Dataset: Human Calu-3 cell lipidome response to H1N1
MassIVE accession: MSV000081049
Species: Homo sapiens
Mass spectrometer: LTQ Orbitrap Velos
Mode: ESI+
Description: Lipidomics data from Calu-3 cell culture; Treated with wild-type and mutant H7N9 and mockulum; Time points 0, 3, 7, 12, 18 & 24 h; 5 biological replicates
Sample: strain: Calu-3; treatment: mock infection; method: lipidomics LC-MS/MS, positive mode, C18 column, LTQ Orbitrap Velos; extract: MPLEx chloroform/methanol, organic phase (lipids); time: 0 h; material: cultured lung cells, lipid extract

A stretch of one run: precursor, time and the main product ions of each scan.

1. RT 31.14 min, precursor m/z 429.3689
98.984 100
149.045 4
208.953 63
318.922 10
341.018 9
359.028 13
361.963 4
370.962 11
371.957 6

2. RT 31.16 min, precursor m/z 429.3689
208.915 8
297.252 10
318.899 100
341.048 12
371.017 6
402.113 4
411.305 3

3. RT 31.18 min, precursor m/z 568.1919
354.974 3
371.063 35
483.037 4
507.442 3
508.242 3
510.294 3
519.098 100
549.295 5
550.318 14
551.357 9

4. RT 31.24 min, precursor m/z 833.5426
592.230 91
647.717 13
648.321 100
649.245 5
704.214 52
746.570 9
777.344 2
815.338 4

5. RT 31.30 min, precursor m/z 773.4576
184.112 100
185.034 18
504.696 9
615.443 11
696.616 8
711.497 11
714.470 9
744.388 10
755.835 31
756.538 15

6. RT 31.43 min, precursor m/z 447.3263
141.065 37
228.165 100
229.049 85
242.121 23
289.165 75
307.126 25
429.503 51
430.326 24
431.155 25
432.328 87

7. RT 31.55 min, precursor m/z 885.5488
184.073 100
185.077 9
227.200 23
228.203 8
267.210 4
285.223 8
341.247 10
341.305 14
625.514 7
798.501 7

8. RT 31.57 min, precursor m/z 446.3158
228.148 27
241.156 7
431.292 34
446.315 100

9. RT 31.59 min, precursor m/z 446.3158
219.106 2
228.079 100
241.090 18
383.102 2
428.107 7
429.246 3
430.146 3
431.252 70
432.226 7
437.284 3

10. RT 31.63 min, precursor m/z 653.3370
281.130 5
283.109 5
297.125 3
311.140 9
337.192 6
367.203 9
447.169 3
541.211 12
597.273 58
653.336 100

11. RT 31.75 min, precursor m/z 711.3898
393.285 43
577.437 49
625.795 54
626.650 57
653.463 100
667.224 58
668.645 45
683.423 47
692.474 53
693.673 68

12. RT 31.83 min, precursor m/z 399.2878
199.039 13
255.187 11
273.148 3
299.132 78
339.338 2
353.404 2
381.368 7
399.288 100

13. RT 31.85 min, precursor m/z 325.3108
233.097 12
239.170 16
251.275 12
253.234 20
257.272 79
265.062 19
267.110 15
283.033 17
289.246 18
307.254 100

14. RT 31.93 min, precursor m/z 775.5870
183.936 100
184.947 9
590.608 9
677.534 10
712.241 10
715.512 15
716.631 11
732.639 18
757.570 65
758.547 12

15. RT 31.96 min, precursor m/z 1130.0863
575.165 48
804.844 41
1057.535 49
1069.816 80
1070.496 46
1086.443 86
1094.602 42
1098.050 40
1104.943 40
1112.601 100

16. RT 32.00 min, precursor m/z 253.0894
123.085 6
168.958 10
174.936 19
177.064 14
192.907 25
194.990 49
207.140 12
210.942 63
217.145 16
235.174 100

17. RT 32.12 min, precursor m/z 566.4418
369.364 100
446.039 7
481.039 8
506.300 24
507.745 16
510.368 8
530.565 7
531.404 7
548.338 48
549.385 58

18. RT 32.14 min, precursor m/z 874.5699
689.671 100
754.384 12
776.635 17
787.541 82
789.313 23
815.725 33
832.539 10
856.529 95
857.342 20
866.036 21

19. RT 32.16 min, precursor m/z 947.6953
287.009 48
571.300 24
683.585 100
684.582 42
827.518 37
860.649 29
862.465 55
887.493 26
903.078 38
929.620 35

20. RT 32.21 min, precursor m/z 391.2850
71.079 9
113.110 26
148.981 93
166.996 16
247.124 3
250.986 2
260.984 24
275.151 3
279.086 100
373.342 3

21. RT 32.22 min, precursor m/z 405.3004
99.076 29
113.112 18
127.126 31
141.087 45
148.973 30
247.047 100
261.085 58
275.051 62
289.115 81
387.254 30

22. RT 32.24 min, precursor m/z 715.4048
547.216 17
603.278 100
659.341 37
715.403 10

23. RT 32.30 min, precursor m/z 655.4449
447.267 22
448.288 28
535.541 20
570.154 29
595.415 20
597.354 21
599.379 100
611.368 23
628.267 18
637.345 39

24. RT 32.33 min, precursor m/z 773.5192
184.073 100
185.108 18
632.608 15
714.379 9
729.520 20
730.343 8
744.028 6
755.466 37
756.525 15
764.914 12

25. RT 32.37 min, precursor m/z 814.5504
184.027 83
208.004 31
596.332 42
674.570 34
727.650 50
755.559 96
770.267 33
778.774 28
796.559 100
797.561 69

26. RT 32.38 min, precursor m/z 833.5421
163.112 12
184.073 100
185.077 15
187.066 4
192.024 4
219.174 25
328.258 4
664.437 4
746.478 24
786.224 4

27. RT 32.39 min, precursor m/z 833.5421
184.010 48
219.200 44
592.237 44
648.504 54
704.576 55
735.643 31
746.593 100
770.570 52
774.563 28
815.477 65

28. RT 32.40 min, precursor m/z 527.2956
105.037 36
123.047 95
143.052 67
145.068 39
161.063 100
175.115 58
259.091 40
289.102 45
339.154 36
395.216 67

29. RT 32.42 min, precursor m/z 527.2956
259.072 10
289.038 100
321.046 94
357.187 10
395.240 42
413.171 14
439.132 11
495.285 28
509.315 17
518.655 11

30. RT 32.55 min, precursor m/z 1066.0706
546.075 27
574.209 4
602.070 100
947.446 3
1047.524 4

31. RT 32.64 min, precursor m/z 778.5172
152.007 10
184.073 100
185.077 8
186.078 4
219.173 9
342.143 21
370.174 20
560.309 24
588.340 5
717.294 4

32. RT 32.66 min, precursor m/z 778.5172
184.200 22
241.214 16
342.160 34
370.269 38
560.301 100
588.412 18
719.363 38
747.469 13
760.668 40
761.672 15

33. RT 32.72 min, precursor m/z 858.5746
183.989 100
641.459 42
673.768 31
771.617 73
804.880 15
814.350 14
830.592 17
840.544 87
841.614 20
842.527 17

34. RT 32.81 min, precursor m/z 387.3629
189.101 14
193.180 13
201.194 13
219.225 20
233.187 30
247.175 16
261.277 12
287.215 34
301.319 25
369.332 100

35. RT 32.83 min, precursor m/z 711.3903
311.793 35
626.108 96
648.521 71
651.309 50
652.500 84
667.128 59
679.551 32
692.691 86
693.526 100
694.357 46

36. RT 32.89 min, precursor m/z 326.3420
266.988 1
326.342 100

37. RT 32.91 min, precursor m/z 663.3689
157.175 2
184.073 18
370.427 2
399.149 5
495.266 24
522.244 2
527.298 7
551.327 12
605.314 100
607.389 5

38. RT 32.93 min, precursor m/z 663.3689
184.072 3
399.240 3
527.439 6
551.324 5
578.238 6
603.106 6
605.302 100
606.147 6
607.420 37
645.210 16

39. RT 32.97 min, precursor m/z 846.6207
506.285 14
661.740 99
663.420 12
681.687 11
725.052 11
759.474 35
761.910 14
787.658 41
828.464 100
829.531 15

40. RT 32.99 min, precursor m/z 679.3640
183.973 16
543.444 10
559.298 9
593.905 22
618.951 17
621.355 100
635.269 10
660.831 13
661.447 25
662.475 54

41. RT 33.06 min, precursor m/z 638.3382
526.271 2
552.990 3
581.367 12
582.242 100
594.224 2
620.618 2
621.437 19

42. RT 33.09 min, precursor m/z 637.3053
184.073 10
337.023 2
393.086 10
469.116 3
525.180 26
581.242 100
637.304 97

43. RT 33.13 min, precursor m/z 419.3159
127.167 46
148.984 10
275.044 100
293.111 51
297.167 5
358.822 6
361.133 8
377.109 6
401.282 26
402.182 15

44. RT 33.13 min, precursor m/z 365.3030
101.988 1
109.101 3
123.117 2
131.120 1
203.052 4
215.089 1
286.260 1
334.026 1
335.310 2
365.303 100

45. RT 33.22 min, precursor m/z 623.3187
272.165 8
336.134 9
337.134 7
433.163 11
434.145 24
435.150 23
510.191 15
511.200 33
566.236 28
567.255 100

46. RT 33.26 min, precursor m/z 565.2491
215.125 5
241.157 4
271.181 11
279.110 5
335.144 19
453.144 6
509.164 100
509.876 4

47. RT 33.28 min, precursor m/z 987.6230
643.420 100
681.602 12
682.315 14
704.280 15
902.558 11
914.616 10
922.643 14
951.323 19
959.085 15
969.679 20

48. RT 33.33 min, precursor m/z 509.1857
223.008 11
279.075 7
397.043 5
453.116 100
509.187 14

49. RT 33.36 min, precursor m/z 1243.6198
307.926 6
328.192 5
508.664 6
621.330 100
622.366 45
623.328 68
846.392 5
964.014 4
1180.147 19
1206.557 9

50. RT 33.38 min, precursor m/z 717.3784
324.001 16
629.470 36
653.947 39
659.571 25
690.311 100
693.063 31
700.374 32
713.647 51

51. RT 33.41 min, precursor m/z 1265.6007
643.297 65
644.303 100
645.276 61

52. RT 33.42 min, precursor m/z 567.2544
216.147 9
223.052 12
224.054 10
280.118 9
378.094 11
379.097 12
454.124 11
455.130 12
511.190 37
567.254 100

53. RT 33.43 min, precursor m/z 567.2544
271.133 6
273.236 5
335.214 4
336.226 5
337.206 9
378.079 4
454.115 6
455.211 7
510.229 34
511.213 100

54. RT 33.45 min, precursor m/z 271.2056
156.877 3
159.076 29
215.108 100

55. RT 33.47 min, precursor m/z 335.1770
213.128 12
215.136 6
223.036 24
243.153 36
249.037 3
271.178 50
277.224 12
279.048 100
281.085 7
305.145 6

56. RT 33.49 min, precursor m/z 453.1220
159.081 4
175.016 4
223.052 84
224.056 3
241.063 24
279.115 13
297.126 6
397.061 54
398.065 3
453.124 100

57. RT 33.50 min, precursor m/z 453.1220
223.007 25
241.035 2
279.054 7
397.025 100
397.689 4

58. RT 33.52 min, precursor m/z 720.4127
100.112 100
184.073 55
621.310 5

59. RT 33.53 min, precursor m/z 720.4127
183.879 30
548.372 30
621.388 100
622.333 40
629.346 25
664.012 27
665.328 27
702.090 32
703.531 41
711.863 59

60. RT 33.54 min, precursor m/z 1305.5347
669.199 4
683.231 16
684.234 26
685.231 100
1305.538 3
